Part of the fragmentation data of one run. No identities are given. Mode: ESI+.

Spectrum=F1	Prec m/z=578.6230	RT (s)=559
|m/z|Relative intensity|
|---|---|
|578.6243|100|
|576.6346|17|
|326.3825|7|
|324.3712|11|
|312.3248|7|
|301.3330|9|
|300.3364|10|
|300.3171|6|
|284.3293|11|
|270.3152|15|
|267.2735|14|
|260.0620|7|
|201.9797|7|
|191.8969|8|

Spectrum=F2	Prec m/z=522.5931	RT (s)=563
|m/z|Relative intensity|
|---|---|
|522.5941|100|
|520.5782|5|
|507.5663|7|
|506.5648|9|
|300.3249|7|
|296.3298|24|
|272.2870|5|
|270.3183|5|
|269.3054|5|
|268.3006|42|
|254.2811|4|
|240.2721|4|
|190.9072|4|
|98.1020|4|

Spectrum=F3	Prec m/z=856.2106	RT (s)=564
|m/z|Relative intensity|
|---|---|
|856.2084|100|
|361.0276|11|
|360.0273|15|
|359.0271|13|
|358.0657|12|
|357.0691|36|
|356.0691|23|
|355.0688|29|
|301.0578|19|
|300.0635|9|
|299.0610|13|
|285.0083|11|
|225.0405|10|
|223.0616|11|

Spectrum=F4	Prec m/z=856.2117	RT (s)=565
|m/z|Relative intensity|
|---|---|
|856.2083|100|
|373.0902|12|
|361.0278|21|
|360.0293|14|
|358.0701|17|
|357.0685|41|
|356.0690|35|
|355.0702|29|
|301.0602|13|
|300.0610|13|
|299.0615|22|
|286.0110|12|
|285.0080|12|
|223.0641|20|

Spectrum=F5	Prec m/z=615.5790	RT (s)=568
|m/z|Relative intensity|
|---|---|
|615.5757|100|
|613.5481|3|
|598.5732|3|
|567.4504|4|
|385.2168|5|
|374.2156|3|
|352.7992|3|
|337.1623|3|
|300.0741|4|
|293.2049|3|
|270.3129|3|
|245.0775|4|
|233.1745|3|
|227.9983|3|

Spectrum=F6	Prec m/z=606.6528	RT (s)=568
|m/z|Relative intensity|
|---|---|
|606.6577|100|
|603.5168|5|
|603.4331|5|
|589.0349|3|
|357.3872|4|
|352.4077|5|
|328.3593|9|
|323.2814|4|
|296.3322|4|
|284.3006|4|
|267.2598|4|
|264.2767|6|
|172.0371|4|
|157.1667|3|

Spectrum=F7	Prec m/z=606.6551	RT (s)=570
|m/z|Relative intensity|
|---|---|
|606.6541|100|
|604.5232|8|
|604.4543|7|
|603.5654|5|
|590.6395|5|
|352.3967|10|
|338.3797|7|
|328.3574|5|
|324.2771|9|
|323.3306|8|
|296.3262|8|
|284.3287|9|
|267.2646|7|
|195.1088|6|

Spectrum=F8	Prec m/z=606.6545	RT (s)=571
|m/z|Relative intensity|
|---|---|
|606.6558|100|
|604.5549|3|
|603.4869|3|
|590.6439|7|
|352.3871|5|
|340.3937|4|
|323.3268|4|
|312.2876|3|
|310.2883|3|
|307.1639|3|
|281.3065|3|
|280.2700|5|
|267.2703|9|
|250.0611|4|

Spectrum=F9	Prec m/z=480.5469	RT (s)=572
|m/z|Relative intensity|
|---|---|
|480.5459|100|
|463.2757|3|
|423.1023|3|
|338.3834|4|
|334.1116|4|
|329.3729|4|
|328.3586|24|
|256.2987|5|
|245.2743|3|
|244.2617|4|
|125.0238|3|
|124.0937|4|
|123.1179|5|
|119.0737|4|

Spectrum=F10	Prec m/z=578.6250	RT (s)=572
|m/z|Relative intensity|
|---|---|
|578.6246|100|
|576.6397|20|
|576.3809|6|
|509.2116|6|
|352.3832|5|
|326.3755|12|
|326.3450|5|
|301.3280|7|
|300.3295|9|
|299.0461|10|
|296.3105|13|
|282.2776|5|
|267.2685|7|
|235.0208|6|

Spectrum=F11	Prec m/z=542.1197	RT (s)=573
|m/z|Relative intensity|
|---|---|
|542.1223|100|
|540.5271|5|
|539.6252|46|
|538.6213|36|
|348.9677|6|
|303.0627|5|
|301.0634|9|
|256.2687|5|
|239.1682|5|
|235.9459|4|
|189.0543|4|
|168.0667|5|
|167.0490|7|
|118.0912|4|

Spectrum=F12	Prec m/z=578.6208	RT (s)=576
|m/z|Relative intensity|
|---|---|
|578.6235|100|
|576.6616|7|
|576.6146|6|
|575.4066|6|
|354.3757|5|
|351.0117|5|
|327.3934|5|
|324.3622|5|
|300.3226|7|
|295.3102|5|
|269.3011|9|
|267.2767|5|
|256.2956|6|
|177.1681|5|

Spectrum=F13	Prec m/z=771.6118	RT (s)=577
|m/z|Relative intensity|
|---|---|
|771.6116|94|
|628.5376|9|
|599.5064|14|
|577.5190|9|
|515.3788|17|
|490.3484|8|
|489.3469|12|
|341.3007|13|
|195.0986|23|
|195.0075|10|
|184.0746|100|
|159.1258|8|
|123.1225|10|
|120.9648|9|

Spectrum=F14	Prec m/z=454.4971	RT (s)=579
|m/z|Relative intensity|
|---|---|
|452.5165|14|
|338.3785|3|
|302.3384|4|
|301.3284|22|
|300.3244|100|
|282.3145|5|
|228.2608|3|
|209.0782|2|
|200.2356|3|

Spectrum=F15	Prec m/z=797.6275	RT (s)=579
|m/z|Relative intensity|
|---|---|
|797.6281|100|
|626.5391|6|
|625.5173|11|
|605.5536|6|
|603.5290|8|
|516.3829|8|
|515.3614|31|
|493.3910|8|
|486.9575|5|
|195.0947|17|
|184.1756|6|
|184.0759|12|
|146.9807|10|
|97.1061|8|

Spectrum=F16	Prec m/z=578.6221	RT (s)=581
|m/z|Relative intensity|
|---|---|
|578.6284|100|
|576.6324|11|
|576.5732|6|
|575.4193|7|
|562.6089|8|
|323.3326|7|
|300.3276|11|
|296.3329|6|
|295.2923|8|
|270.3108|7|
|268.3049|6|
|268.2689|7|
|264.2707|6|
|209.0900|8|

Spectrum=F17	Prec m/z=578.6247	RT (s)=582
|m/z|Relative intensity|
|---|---|
|578.6249|100|
|576.6168|10|
|575.4195|5|
|575.3858|5|
|562.6235|6|
|354.3790|4|
|326.3737|6|
|300.3253|10|
|298.3116|5|
|296.3378|5|
|296.3123|5|
|295.2988|5|
|270.3116|13|
|167.0462|4|

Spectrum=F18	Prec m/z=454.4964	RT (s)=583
|m/z|Relative intensity|
|---|---|
|452.5183|17|
|338.3716|3|
|301.3313|25|
|300.3257|100|
|300.1974|3|
|282.3136|8|
|187.0373|4|
|135.1208|2|

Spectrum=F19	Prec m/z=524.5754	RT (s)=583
|m/z|Relative intensity|
|---|---|
|524.5728|87|
|522.5972|100|
|506.5600|7|
|300.3403|6|
|298.3558|7|
|297.3427|9|
|296.3316|44|
|272.2939|7|
|270.3138|14|
|269.2990|9|
|268.3008|37|
|239.2484|5|
|223.1734|5|
|190.9033|5|

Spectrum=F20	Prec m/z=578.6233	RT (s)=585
|m/z|Relative intensity|
|---|---|
|578.6292|100|
|576.6362|25|
|576.4187|7|
|575.3985|7|
|365.2309|8|
|326.3788|15|
|324.3605|9|
|300.3206|16|
|298.3166|7|
|268.3029|10|
|267.2678|12|
|254.2833|9|
|253.1003|6|
|97.0955|6|

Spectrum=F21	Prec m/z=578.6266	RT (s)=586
|m/z|Relative intensity|
|---|---|
|578.6221|100|
|576.6469|13|
|575.3911|8|
|562.6298|6|
|352.3808|6|
|345.0081|5|
|326.3638|7|
|323.3478|6|
|300.3260|19|
|296.3291|6|
|270.3165|15|
|239.2405|7|
|232.1146|5|
|214.2224|5|

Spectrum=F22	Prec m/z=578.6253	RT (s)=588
|m/z|Relative intensity|
|---|---|
|578.6243|100|
|576.6357|10|
|575.4122|5|
|562.6021|6|
|352.3602|4|
|324.3668|5|
|300.3231|14|
|296.3271|6|
|296.2981|5|
|270.3246|9|
|268.3004|10|
|217.0463|5|
|125.0229|4|
|111.1090|5|

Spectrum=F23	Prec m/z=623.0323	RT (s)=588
|m/z|Relative intensity|
|---|---|
|623.0342|97|
|620.7032|8|
|558.0184|30|
|541.0134|9|
|540.0056|100|
|477.9888|47|
|475.9952|13|
|457.9882|8|
|455.9891|19|
|415.9734|13|
|413.9764|13|
|393.9686|23|
|351.9602|8|
|331.9517|13|

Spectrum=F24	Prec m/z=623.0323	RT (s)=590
|m/z|Relative intensity|
|---|---|
|623.0325|97|
|620.7017|11|
|558.0158|30|
|541.0125|16|
|540.0054|100|
|477.9918|48|
|475.9915|34|
|455.9846|14|
|415.9705|21|
|413.9762|18|
|393.9695|19|
|351.9597|18|
|333.9467|8|
|331.9516|13|

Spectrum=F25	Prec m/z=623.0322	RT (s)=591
|m/z|Relative intensity|
|---|---|
|623.0312|81|
|620.7090|9|
|558.0142|32|
|541.0095|8|
|540.0054|100|
|477.9876|48|
|475.9927|28|
|455.9826|32|
|415.9695|22|
|413.9764|19|
|393.9693|24|
|373.9667|8|
|351.9598|12|
|331.9521|17|

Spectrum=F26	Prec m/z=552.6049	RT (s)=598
|m/z|Relative intensity|
|---|---|
|552.6055|100|
|550.6230|57|
|535.5946|5|
|534.5969|11|
|532.5764|3|
|356.3913|22|
|301.3298|6|
|300.3291|4|
|297.3287|10|
|296.3302|78|
|284.3321|7|
|282.3163|7|
|268.2682|4|
|267.2656|15|

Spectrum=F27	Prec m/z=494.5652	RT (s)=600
|m/z|Relative intensity|
|---|---|
|494.5639|100|
|492.5504|16|
|489.7992|7|
|419.1930|9|
|417.8116|8|
|409.4651|7|
|381.8001|7|
|354.8167|9|
|343.8338|8|
|340.3972|14|
|336.8034|22|
|334.7959|8|
|300.3261|20|
|285.3365|8|

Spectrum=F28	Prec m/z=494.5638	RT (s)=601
|m/z|Relative intensity|
|---|---|
|494.5623|100|
|492.5471|11|
|428.2154|7|
|408.7819|6|
|380.4023|7|
|352.8131|8|
|338.3710|16|
|336.7932|6|
|300.3273|22|
|282.3128|10|
|268.2976|8|
|223.0902|7|
|126.1355|7|
|114.0976|6|

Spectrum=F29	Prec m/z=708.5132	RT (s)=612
|m/z|Relative intensity|
|---|---|
|664.4507|15|
|663.4545|39|
|609.3972|12|
|608.3941|24|
|607.3917|73|
|553.3140|6|
|552.3314|37|
|551.3275|95|
|497.2635|5|
|496.2655|35|
|495.2635|100|
|440.2137|5|
|439.2052|21|
|384.1441|5|

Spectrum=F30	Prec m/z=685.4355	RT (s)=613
|m/z|Relative intensity|
|---|---|
|685.4359|100|
|685.3118|1|

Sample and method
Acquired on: impact
Run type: blank
Title: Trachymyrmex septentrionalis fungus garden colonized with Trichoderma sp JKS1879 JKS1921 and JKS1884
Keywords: Fungus garden, Trichoderma
